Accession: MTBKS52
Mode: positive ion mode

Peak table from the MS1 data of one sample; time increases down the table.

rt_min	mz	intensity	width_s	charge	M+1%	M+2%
12.07	371.280	3.3e1	6	-	-	-
12.07	141.984	2.6e1	4	-	-	-
12.07	498.397	1.7e1	8	-	-	-
12.08	366.321	5.3e1	5	-	-	-
12.08	396.324	5.3e1	7	-	-	-
12.08	485.382	1.9e1	3	-	-	-
12.08	113.011	1.8e1	4	-	-	-
12.08	101.066	1.2e1	3	-	-	-
12.08	410.345	3.8e1	6	-	-	-
12.09	349.290	1.6e1	5	-	-	-
12.09	352.310	1.1e1	3	-	-	-
12.09	101.509	1.0e1	8	-	-	-
12.09	460.322	9.1e0	4	-	-	-
12.10	327.249	2.4e1	5	-	-	-
12.10	411.339	9.1e0	5	-	-	-
12.11	141.956	5.1e1	5	-	-	-
12.11	142.987	1.8e1	5	-	-	-
12.11	144.980	1.3e1	3	-	-	-
12.12	415.300	3.7e1	14	-	-	-
12.12	140.993	2.5e1	3	-	-	-
12.12	169.977	1.2e1	4	-	-	-
12.12	178.987	7.1e0	5	-	-	-
12.13	580.295	3.3e1	4	-	-	-
12.13	561.275	8.1e0	3	-	-	-
12.13	158.960	6.6e1	26	-	-	-
12.13	113.015	2.0e1	5	-	-	-
12.14	597.292	4.5e1	5	-	-	-
12.14	154.972	2.8e1	11	-	-	-
12.14	117.951	1.2e1	4	-	-	-
12.14	178.995	8.1e0	4	-	-	-
12.15	143.959	4.4e1	6	-	-	-
12.15	110.016	3.3e1	7	-	-	-
12.15	186.951	2.6e1	5	-	-	-
12.16	371.272	4.4e1	8	-	-	-
12.16	101.504	8.1e0	3	-	-	-
12.17	141.962	5.8e1	3	-	-	-
12.17	498.347	2.6e1	4	-	-	-
12.17	459.320	2.5e1	3	-	-	-
12.17	101.064	1.0e1	4	-	-	-
12.17	393.320	9.1e0	6	-	-	-
12.18	144.978	1.5e1	5	-	-	-
12.18	142.990	1.2e1	3	-	-	-
12.18	296.140	7.9e0	3	-	-	-
12.19	277.182	1.9e1	6	-	-	-
12.19	100.509	5.3e1	8	-	-	-
12.19	115.964	3.3e1	16	-	-	-
12.19	245.874	1.3e1	8	-	-	-
12.19	111.981	1.1e1	5	-	-	-
12.20	241.885	2.7e1	11	-	-	-
12.21	140.953	1.5e1	6	-	-	-
12.22	223.986	1.7e1	8	-	-	-
12.22	283.224	1.3e1	3	-	-	-
12.23	371.278	3.9e1	7	-	-	-
12.23	159.967	9.1e0	3	-	-	-
12.24	493.310	1.8e1	3	-	-	-
12.25	141.956	4.5e1	8	-	-	-
12.25	455.219	1.1e1	3	-	-	-
12.25	100.960	8.1e0	7	-	-	-
12.26	522.343	5.9e1	5	1	30	-
12.26	145.956	2.3e1	7	-	-	-
12.27	115.964	3.2e1	12	-	-	-
12.27	155.967	8.8e0	5	-	-	-
12.28	117.957	1.1e1	4	-	-	-
12.28	126.967	1.0e1	3	-	-	-
12.29	139.987	5.6e1	19	-	-	-
12.29	124.963	8.4e0	3	-	-	-
12.30	372.278	1.0e1	5	-	-	-
12.30	455.206	1.0e1	4	-	-	-
12.30	144.979	8.1e0	4	-	-	-
12.31	113.016	2.3e1	6	-	-	-
12.32	182.964	3.5e1	11	-	-	-
12.32	128.953	2.6e1	5	-	-	-
12.33	140.993	2.7e1	7	-	-	-
12.33	111.979	1.2e1	5	-	-	-
12.34	111.519	4.1e1	25	-	-	-
12.34	101.069	1.3e1	9	-	-	-
12.34	101.009	1.0e1	7	-	-	-
12.35	113.964	4.8e1	14	-	-	-
12.35	169.973	1.3e1	6	-	-	-
12.35	158.000	9.3e0	4	-	-	-
12.36	158.963	5.7e1	6	-	-	-
12.36	371.278	2.0e1	3	-	-	-
12.36	117.960	1.8e1	12	-	-	-
12.37	112.516	2.8e1	14	-	-	-
12.37	125.969	1.5e1	10	-	-	-
12.37	112.956	1.1e1	5	-	-	-
12.37	124.955	9.1e0	5	-	-	-
12.37	101.508	9.1e0	4	-	-	-
12.37	143.072	8.8e0	3	-	-	-
12.38	112.963	1.2e1	8	-	-	-
12.40	142.987	1.4e1	5	-	-	-
12.41	158.003	1.2e1	4	-	-	-
12.41	111.517	4.6e1	5	-	-	-
12.41	102.033	9.1e0	6	-	-	-
12.42	124.951	8.1e0	4	-	-	-
12.43	241.882	2.8e1	8	-	-	-
12.43	283.222	9.1e0	11	-	-	-
12.45	143.960	4.4e1	8	-	-	-
12.45	154.968	2.3e1	5	-	-	-
12.45	156.984	1.5e1	3	-	-	-
12.46	158.959	5.1e1	8	-	-	-
12.46	243.885	2.1e1	8	-	-	-
12.46	101.072	1.9e1	5	-	-	-
12.46	366.376	1.1e1	4	-	-	-
12.47	114.012	8.1e0	8	-	-	-
12.47	142.957	7.3e0	7	-	-	-
12.49	480.303	2.3e1	3	-	-	-
12.51	110.016	3.5e1	19	-	-	-
12.52	241.887	3.2e1	5	-	-	-
12.52	137.963	1.9e1	17	-	-	-
12.52	178.987	1.0e1	5	-	-	-
12.52	100.956	1.0e1	3	-	-	-
12.52	245.876	1.0e1	5	-	-	-
12.52	144.989	7.8e0	4	-	-	-
12.53	124.958	1.0e1	7	-	-	-
12.54	128.950	2.8e1	8	-	-	-
12.54	195.995	1.1e1	6	-	-	-
12.55	156.990	1.1e1	3	-	-	-
12.56	158.963	5.9e1	14	-	-	-
12.56	145.953	2.3e1	6	-	-	-
12.56	101.505	1.4e1	13	-	-	-
12.56	143.070	1.1e1	5	-	-	-
12.57	110.016	3.5e1	5	-	-	-
12.57	313.894	1.1e1	4	-	-	-
12.57	102.027	1.0e1	4	-	-	-
12.58	301.138	5.0e1	5	-	-	-
12.58	143.067	1.4e1	5	-	-	-
12.58	111.980	1.0e1	10	-	-	-
12.59	157.088	1.5e1	4	-	-	-
12.60	517.375	2.0e1	5	-	-	-
12.61	165.987	2.5e1	10	-	-	-
12.61	282.908	8.1e0	6	-	-	-
12.62	366.369	1.7e1	4	-	-	-
12.62	512.417	9.3e0	3	-	-	-
12.63	184.982	4.8e1	8	-	-	-
12.63	149.021	3.1e1	4	-	-	-
12.63	241.885	3.0e1	7	-	-	-
12.63	101.508	1.2e1	3	-	-	-
12.63	130.962	1.5e1	10	-	-	-
12.64	140.990	3.2e1	7	-	-	-
12.65	157.083	2.0e1	3	-	-	-
12.66	112.515	2.7e1	11	-	-	-
12.66	140.954	2.1e1	6	-	-	-
12.66	100.011	1.9e1	8	-	-	-
12.66	517.365	1.6e1	6	-	-	-
12.66	101.966	1.0e1	3	-	-	-
12.66	108.960	9.9e0	4	-	-	-
12.66	100.959	9.1e0	4	-	-	-
12.66	149.952	9.1e0	7	-	-	-
12.66	153.953	7.8e0	3	-	-	-
12.68	117.960	1.5e1	5	-	-	-
12.68	137.966	1.8e1	3	-	-	-
12.70	158.960	4.6e1	8	-	-	-
12.70	182.958	3.3e1	3	-	-	-
12.70	223.981	1.8e1	3	-	-	-
12.71	141.959	6.0e1	7	-	-	-
12.71	111.973	1.3e1	5	-	-	-
12.71	172.984	8.8e0	5	-	-	-
12.72	110.017	3.5e1	14	-	-	-
12.72	157.085	1.7e1	9	-	-	-
12.73	142.997	1.0e1	3	-	-	-
12.73	102.508	7.7e0	4	-	-	-
12.74	154.970	2.7e1	11	-	-	-
12.75	124.956	1.1e1	5	-	-	-
12.75	517.358	8.1e0	6	-	-	-
12.76	429.318	3.7e1	4	-	-	-
12.76	137.962	1.6e1	6	-	-	-
12.77	101.071	1.8e1	12	-	-	-
12.78	241.879	3.4e1	5	-	-	-
12.78	128.954	2.1e1	4	-	-	-
12.79	114.011	1.2e1	4	-	-	-
12.80	335.252	1.4e1	2	-	-	-
12.82	115.963	3.5e1	27	-	-	-
12.82	110.019	3.2e1	9	-	-	-
12.82	142.990	2.0e1	4	-	-	-
12.82	178.991	1.4e1	4	-	-	-
12.83	529.250	1.5e1	5	-	-	-
12.83	407.329	1.1e1	8	-	-	-
12.84	429.318	4.5e1	5	-	-	-
12.84	101.508	1.8e1	5	-	-	-
12.84	153.957	1.1e1	3	-	-	-
12.84	517.384	8.6e0	3	-	-	-
12.84	284.919	8.1e0	5	-	-	-
12.85	145.953	2.3e1	12	-	-	-
12.85	143.068	9.1e0	8	-	-	-
12.87	125.967	1.3e1	7	-	-	-
12.88	100.009	2.2e1	13	-	-	-
12.88	128.950	1.9e1	10	-	-	-
12.89	101.503	1.3e1	4	-	-	-
12.90	149.017	8.1e0	3	-	-	-
12.90	167.979	7.1e0	5	-	-	-
12.90	241.884	2.9e1	11	-	-	-
12.91	182.963	5.5e1	12	-	-	-
12.92	385.291	4.1e1	7	-	-	-
12.92	113.963	3.7e1	22	-	-	-
12.92	157.083	1.8e1	4	-	-	-
12.94	108.960	9.1e0	2	-	-	-
12.95	112.516	2.8e1	14	-	-	-
12.95	338.282	1.4e1	4	-	-	-
12.98	186.964	3.8e1	5	-	-	-
12.98	137.963	1.4e1	5	-	-	-
12.99	112.965	1.1e1	8	-	-	-
13.00	100.954	1.1e1	5	-	-	-
13.01	101.505	1.2e1	28	-	-	-
13.01	101.966	9.1e0	4	-	-	-
13.01	113.960	3.3e1	6	-	-	-
13.02	158.963	3.9e1	7	-	-	-
13.02	140.993	3.1e1	9	-	-	-
13.04	117.965	1.0e1	4	-	-	-
13.06	112.514	2.4e1	6	-	-	-
13.06	142.994	1.8e1	5	-	-	-
13.06	144.979	1.7e1	5	-	-	-
13.06	145.950	1.7e1	3	-	-	-
13.06	108.959	1.2e1	6	-	-	-
13.06	165.982	3.0e1	6	-	-	-
13.06	243.887	2.5e1	4	-	-	-
13.06	340.360	2.0e1	6	-	-	-
13.06	157.079	1.9e1	15	-	-	-
13.06	101.007	1.3e1	11	-	-	-
13.06	144.987	1.1e1	5	-	-	-
13.06	167.985	9.1e0	4	-	-	-
13.06	110.976	7.6e0	8	-	-	-
13.08	141.956	4.5e1	4	-	-	-
13.09	143.959	6.5e1	27	-	-	-
13.09	154.970	2.8e1	8	-	-	-
13.11	186.976	3.3e1	3	-	-	-
13.11	142.984	1.8e1	6	-	-	-
13.12	113.014	3.1e1	24	-	-	-
13.12	243.889	4.4e1	8	-	-	-
13.13	158.961	4.1e1	18	-	-	-
13.13	112.518	2.8e1	6	-	-	-
13.13	125.963	1.7e1	4	-	-	-
13.13	143.068	9.1e0	6	-	-	-
13.15	341.269	2.5e1	9	-	-	-
13.16	137.968	1.6e1	5	-	-	-
13.16	142.989	1.5e1	5	-	-	-
13.16	313.911	9.1e0	5	-	-	-
13.17	182.961	4.6e1	11	-	-	-
13.17	112.517	2.7e1	11	-	-	-
13.18	141.954	3.4e1	4	-	-	-
13.19	115.964	3.2e1	21	-	-	-
13.20	241.880	3.3e1	5	-	-	-
13.20	113.016	2.7e1	5	-	-	-
13.21	157.077	2.1e1	4	-	-	-
13.21	297.238	1.2e1	2	-	-	-
13.21	195.987	9.1e0	7	-	-	-
13.22	241.885	2.9e1	6	-	-	-
13.22	100.010	1.8e1	14	-	-	-
13.23	138.973	2.1e1	11	-	-	-
13.23	130.968	1.0e1	8	-	-	-
13.23	108.962	9.1e0	11	-	-	-
13.24	223.987	2.7e1	9	-	-	-
13.25	124.956	1.1e1	10	-	-	-
13.25	110.520	7.9e0	3	-	-	-
13.26	435.260	8.1e0	3	-	-	-
13.27	165.983	2.6e1	4	-	-	-
13.27	126.962	8.3e0	3	-	-	-
13.28	101.067	1.9e1	15	-	-	-
13.28	108.957	1.0e1	6	-	-	-
13.28	385.277	9.1e0	4	-	-	-
13.28	143.069	1.1e1	5	-	-	-
13.29	141.981	4.0e1	7	-	-	-
13.29	156.990	1.3e1	9	-	-	-
13.30	182.966	4.6e1	9	-	-	-
13.30	100.011	2.3e1	15	-	-	-
13.30	114.012	8.9e0	6	-	-	-
13.31	241.888	2.7e1	4	-	-	-
13.31	117.958	1.4e1	9	-	-	-
13.31	417.247	8.1e0	5	-	-	-
13.33	243.886	3.7e1	7	-	-	-
13.34	140.993	4.1e1	9	-	-	-
13.34	142.989	2.1e1	4	-	-	-
13.34	183.962	1.2e1	3	-	-	-
13.34	143.065	1.1e1	5	-	-	-
13.34	457.224	7.3e0	4	-	-	-
13.35	154.970	2.9e1	5	-	-	-
13.35	112.515	2.7e1	11	-	-	-
13.35	101.005	1.0e1	6	-	-	-
13.36	340.357	2.4e1	9	-	-	-
13.37	184.983	5.7e1	3	-	-	-
13.37	110.019	2.3e1	9	-	-	-
13.39	154.965	2.8e1	8	-	-	-
13.39	243.882	3.6e1	7	-	-	-
13.39	140.951	1.8e1	6	-	-	-
13.40	182.960	4.3e1	4	-	-	-
13.40	114.011	9.1e0	3	-	-	-
13.40	195.996	8.8e0	3	-	-	-
13.41	140.993	4.8e1	12	-	-	-
13.41	258.902	9.1e0	3	-	-	-
13.43	113.963	3.0e1	13	-	-	-
13.43	201.972	1.1e1	4	-	-	-
13.44	531.380	1.2e1	5	-	-	-
13.45	156.988	8.1e0	4	-	-	-
13.45	113.961	2.3e1	4	-	-	-
13.46	491.272	6.1e1	9	-	-	-
13.46	101.069	2.3e1	10	-	-	-
13.46	101.506	1.0e1	3	-	-	-
13.47	182.964	5.0e1	10	-	-	-
13.48	531.267	4.0e1	8	-	-	-
13.48	143.066	8.7e0	5	-	-	-
13.49	145.953	3.2e1	8	-	-	-
13.49	487.358	2.1e1	8	-	-	-
13.49	142.991	1.8e1	3	-	-	-
13.49	483.263	1.5e1	2	-	-	-
13.50	509.278	4.7e1	5	-	-	-
13.50	245.879	1.6e1	4	-	-	-
13.50	302.978	1.4e1	3	-	-	-
13.50	158.959	3.5e1	10	-	-	-
13.50	474.275	2.0e1	4	-	-	-
13.51	505.251	5.7e1	9	-	-	-
13.53	243.886	3.6e1	5	-	-	-
13.53	113.963	3.2e1	10	-	-	-
13.53	137.964	1.7e1	3	-	-	-
13.54	465.259	3.3e1	7	-	-	-
13.54	443.341	1.8e1	3	-	-	-
13.54	101.010	9.0e0	5	-	-	-
13.55	312.263	3.3e1	4	-	-	-
13.55	272.892	9.1e0	3	-	-	-
13.55	100.957	8.1e0	4	-	-	-
13.56	492.270	9.4e0	4	-	-	-
13.56	113.016	3.6e1	9	-	-	-
13.56	157.083	2.1e1	4	-	-	-
13.57	184.986	5.7e1	5	-	-	-
13.57	539.190	2.3e1	8	-	-	-
13.58	284.908	1.5e1	4	-	-	-
13.58	224.992	1.0e1	6	-	-	-
13.58	527.207	9.1e0	4	-	-	-
13.58	391.821	8.1e0	3	-	-	-
13.59	243.881	4.1e1	5	-	-	-
13.59	531.267	2.2e1	3	-	-	-
13.59	101.503	1.5e1	8	-	-	-
13.59	114.013	7.7e0	3	-	-	-
13.61	158.965	2.6e1	4	-	-	-
13.61	302.969	1.2e1	4	-	-	-
13.61	141.979	4.1e1	6	-	-	-
13.61	143.064	1.4e1	3	-	-	-
13.61	417.235	1.1e1	4	-	-	-
13.62	117.958	1.7e1	8	-	-	-
13.62	340.346	8.1e0	4	-	-	-
13.63	165.984	2.4e1	7	-	-	-
13.63	540.547	1.0e1	4	-	-	-
13.64	245.878	1.8e1	11	-	-	-
13.64	580.589	9.1e0	5	-	-	-
13.64	108.024	7.1e0	4	-	-	-
13.65	141.983	4.2e1	9	-	-	-
13.65	145.957	3.2e1	10	-	-	-
13.65	110.013	2.5e1	4	-	-	-
13.66	125.969	1.1e1	5	-	-	-
13.67	142.987	2.3e1	8	-	-	-
13.67	101.072	2.0e1	7	-	-	-
13.68	101.068	2.2e1	18	-	-	-
13.68	108.019	8.9e0	11	-	-	-
13.70	443.332	1.3e1	5	-	-	-
13.70	143.063	8.1e0	4	-	-	-
13.72	128.954	1.9e1	2	-	-	-
13.72	144.978	1.4e1	3	-	-	-
13.73	140.998	3.2e1	4	-	-	-
13.74	154.965	2.8e1	11	-	-	-
13.76	223.988	3.8e1	13	-	-	-
13.76	137.965	1.5e1	8	-	-	-
13.78	113.963	2.1e1	6	-	-	-
13.78	452.422	1.2e1	6	-	-	-
13.78	125.975	9.1e0	3	-	-	-
13.78	424.390	7.1e0	3	-	-	-
13.79	115.965	3.0e1	22	-	-	-
13.79	443.331	1.5e1	4	-	-	-
13.80	165.985	2.2e1	4	-	-	-
13.80	101.507	1.2e1	8	-	-	-
13.82	101.007	1.4e1	8	-	-	-
13.82	438.413	1.0e1	3	-	-	-
13.83	564.547	1.4e1	7	-	-	-
13.84	140.945	1.1e1	3	-	-	-
13.84	143.070	9.1e0	5	-	-	-
13.85	241.884	3.1e1	31	-	-	-
13.85	186.979	2.8e1	3	-	-	-
13.85	183.963	1.4e1	6	-	-	-
13.86	256.916	1.1e1	7	-	-	-
13.86	498.496	9.1e0	2	-	-	-
13.87	606.592	8.1e0	3	-	-	-
13.88	429.312	2.2e1	5	-	-	-
13.88	157.080	1.8e1	4	-	-	-
13.88	476.418	1.0e1	12	-	-	-
13.88	550.514	9.1e0	3	-	-	-
13.89	112.968	8.1e0	5	-	-	-
13.89	186.974	3.8e1	4	-	-	-
13.89	158.963	2.3e1	8	-	-	-
13.90	142.985	2.7e1	18	-	-	-
13.90	399.308	1.5e1	6	-	-	-
13.90	795.514	1.3e1	6	-	-	-
13.90	295.894	8.1e0	5	-	-	-
13.90	440.419	8.1e0	6	-	-	-
13.91	457.231	1.4e1	3	-	-	-
13.91	128.945	1.0e1	4	-	-	-
13.91	449.382	8.1e0	7	-	-	-
13.92	117.960	1.6e1	12	-	-	-
13.92	622.620	1.5e1	4	-	-	-
13.93	156.988	1.1e1	5	-	-	-
13.93	422.356	8.1e0	3	-	-	-
13.94	243.886	4.4e1	7	-	-	-
13.94	256.914	1.4e1	4	-	-	-
